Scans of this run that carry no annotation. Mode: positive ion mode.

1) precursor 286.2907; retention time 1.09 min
large (15-100%): [103.0722 107.0865 111.1150 117.0908 121.0967 133.0973 135.1188 139.1142 145.1223 149.1260 165.0601 167.1432 181.1588 195.1763 215.1961 263.9980 265.2509 266.2523]

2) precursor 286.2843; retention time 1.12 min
large (15-100%): [95.0843 98.0657 103.0730 107.0841 109.1005 111.1142 117.0899 121.1044 125.0938 145.1184 163.1490 167.1417 173.1536 201.1825 209.1251 229.2112 265.2452 286.2816]

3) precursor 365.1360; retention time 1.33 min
large (15-100%): [188.0691 205.0954 365.1330]
small (0-15%): [114.0960 117.0627 118.0642 142.0641 145.0832 146.0566 167.0661 170.0603 180.0126 183.0933 229.0996 319.1505 319.2855 349.1366 362.1539]

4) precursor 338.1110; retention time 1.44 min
large (15-100%): [161.0514 167.0686 180.0499 183.0972 184.0980 206.0856 219.1264 221.8897 242.1572 277.0840 292.9010 318.1850 319.2641 336.1460]

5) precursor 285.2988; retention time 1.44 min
large (15-100%): [93.0683 101.0590 103.0730 111.0778 111.1160 117.0900 120.0957 123.1124 125.0949 129.0887 135.1150 149.1309 153.1672 159.1345 163.1482 187.1660 215.2002 229.2119]

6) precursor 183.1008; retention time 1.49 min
large (15-100%): [97.9680 183.0979]
small (0-15%): [98.9616 109.0624 112.0159 113.9602 122.0647 123.0089 123.0825 125.0580 132.0603 133.1019 141.9592 154.1359 159.9669 163.9407 165.0854 181.0802]

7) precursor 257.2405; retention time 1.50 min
large (15-100%): [97.0623 105.0675 121.1045 125.0926 137.0833 139.1089 143.1072 181.9245 187.1609 195.9056 205.0453 220.2110 223.9768 237.2172 239.1458 242.0201 255.0891 255.1161]

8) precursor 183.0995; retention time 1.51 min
large (15-100%): [183.0966]
small (0-15%): [97.9669 98.9655 108.0866 109.9903 124.0274 141.9559 153.0861 155.0876 159.9636 163.0914 165.0904 167.9770 168.0749 181.0814]

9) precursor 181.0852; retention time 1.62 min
large (15-100%): [97.9670 111.0794 113.9622 123.0397 124.0740 125.0614 135.0471 138.0919 139.0516 141.9567 147.0415 149.0275 157.9905 159.9682 162.0479 163.9406 164.0730 165.0906]

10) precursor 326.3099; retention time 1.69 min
large (15-100%): [267.2650 285.2779 286.2791 303.2873]
small (0-15%): [109.0997 111.1158 121.1022 123.1171 139.1088 157.1170 165.1596 169.1903 191.1566 202.1912 211.1482 247.2421 249.2556 287.2842]

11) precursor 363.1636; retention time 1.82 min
large (15-100%): [105.0329 125.0237 155.0679 163.0738 164.0704 184.0011 188.0360 199.0586 205.0910 234.0859 247.1204 260.1937 261.0699 266.0210 327.1420 345.1509 361.1782]

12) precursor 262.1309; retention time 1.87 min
large (15-100%): [123.0397 132.0831 140.0498 142.0653 146.0620 147.0656 159.0744 163.1042 188.0675 189.0693 197.1263 201.0902 205.0970 214.0908 217.0886 217.1181 226.1003 260.2416]

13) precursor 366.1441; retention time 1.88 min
large (15-100%): [106.0479 110.0675 119.0500 156.0762 217.1356 219.1029 221.1264 237.1283 275.1185 285.2919 340.1971 345.1545 345.2505 364.1630]

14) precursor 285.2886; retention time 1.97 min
large (15-100%): [103.0739 115.0708 121.1012 125.1327 147.0851 153.0125 157.1197 170.0216 173.1494 181.1558 205.1344 227.0312 241.1068 243.2327 265.1488 272.0900 283.1096 283.1472]

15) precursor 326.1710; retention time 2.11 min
large (15-100%): [167.0687 267.2655 280.1611 285.2778 286.2820 303.2864 326.1671]
small (0-15%): [109.0985 110.0696 125.1393 145.1192 147.0849 178.1211 187.9296 191.1814 252.1462 269.0745 271.1559]

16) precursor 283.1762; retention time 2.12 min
large (15-100%): [103.0750 113.0684 121.0999 123.1159 125.0959 131.1076 133.0846 135.1151 173.1501 177.1117 181.1562 187.1670 191.1578 201.1214 215.1994 247.2405 253.0880 265.2553]

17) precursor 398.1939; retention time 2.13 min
large (15-100%): [398.1892]
small (0-15%): [110.0717 119.0740 120.0479 120.0654 121.0564 153.0690 167.0714 181.0706 187.0993 216.1321 242.1420 325.1134 327.1708 347.8528 350.1444 374.3281 394.6925]

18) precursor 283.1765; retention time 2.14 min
large (15-100%): [84.0649 97.1031 103.0740 107.0845 111.0787 111.1148 113.0938 117.0885 133.0849 134.0928 135.1132 139.1107 149.1277 177.1119 215.1982 235.0452 239.1545 281.1352]

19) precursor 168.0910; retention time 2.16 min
large (15-100%): [149.1169 168.0900]
small (0-15%): [113.9666 117.0907 123.0442 125.0926 131.1031 132.1129 139.0433 150.1204 151.1250 159.0670]

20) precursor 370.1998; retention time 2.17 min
large (15-100%): [171.0994 370.1974]
small (0-15%): [93.0465 110.0700 122.0406 148.0414 148.0607 188.1177 196.0642 220.1372 223.0912 243.0493 295.1342 324.1889 333.1422 352.8803 355.0536 368.2379]

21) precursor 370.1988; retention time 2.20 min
large (15-100%): [370.1964]
small (0-15%): [95.0553 122.0406 141.0975 143.0050 171.0977 205.0853 214.1026 223.0436 224.1019 250.9765 256.2004 272.1588 295.1685 324.2002 328.0057 331.1928 352.1264]

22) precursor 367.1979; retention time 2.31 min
large (15-100%): [365.1338]
small (0-15%): [105.0308 105.0695 136.0772 157.1284 177.0719 185.0760 210.0894 213.1000 238.0661 275.1252 287.1521 288.1325 323.1634 323.2268 324.1986 349.2036 351.2351]

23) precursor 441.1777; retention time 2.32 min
large (15-100%): [120.0631 123.0794 133.0308 168.9913 185.7907 199.0318 260.1550 264.0335 274.0972 328.2143 339.9845 345.1915 347.6634 412.4890 416.2001 423.2139 431.2312 436.2372]

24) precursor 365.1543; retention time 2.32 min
large (15-100%): [91.0624 134.0969 155.0480 157.1358 167.0686 168.0715 201.0480 217.0859 243.0957 256.0888 311.1880 313.0953 313.1200 345.1176 355.1546 362.2259 363.1119 363.1623]

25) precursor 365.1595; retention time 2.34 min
large (15-100%): [303.0863 363.1621]
small (0-15%): [107.0536 151.1148 153.0517 167.0695 180.9903 182.0822 195.0994 199.0851 207.0989 209.1165 210.1067 218.0155 231.2110 323.1803 338.8820 352.9661]

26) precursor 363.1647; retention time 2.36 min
large (15-100%): [363.1614]
small (0-15%): [98.0657 123.0442 131.0410 149.0542 153.0517 155.0852 166.0876 167.0713 172.9740 198.1431 248.0338 260.1358 267.0823 278.0183 284.1078 290.8496 305.1050]

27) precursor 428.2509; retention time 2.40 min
large (15-100%): [133.0845 261.1319 411.2220 412.2245 428.2468]
small (0-15%): [99.0447 110.0592 153.1033 155.0653 167.0661 177.1156 195.1191 217.1068 243.1257 323.1645 330.0755 384.1542 413.2269]

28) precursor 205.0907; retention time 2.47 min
large (15-100%): [205.0887]
small (0-15%): [99.0466 126.0415 139.0522 145.0137 149.0916 151.0780 161.0612 162.0053 163.0240 169.0868 181.0409 183.0797 186.9528 187.0937 188.0680 193.0607 203.1166]

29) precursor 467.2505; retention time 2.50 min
large (15-100%): [106.0438 120.0783 152.0458 177.0665 188.1585 195.0937 213.0854 223.0909 254.1390 268.0839 279.1630 282.1206 307.1015 311.1528 337.1003 465.1848 465.2400 467.2477]

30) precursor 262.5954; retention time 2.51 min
large (15-100%): [93.0711 111.0417 128.0616 144.0673 145.0617 159.0789 163.0777 187.1140 222.1417 227.0729 236.0824 242.0788 247.1307 251.0835 251.1181 260.0938 260.1582 261.0633]

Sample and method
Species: Homo sapiens
Instrument: maXis
Preparation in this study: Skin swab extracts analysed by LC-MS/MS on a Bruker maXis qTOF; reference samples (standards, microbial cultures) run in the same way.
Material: skin swab
Data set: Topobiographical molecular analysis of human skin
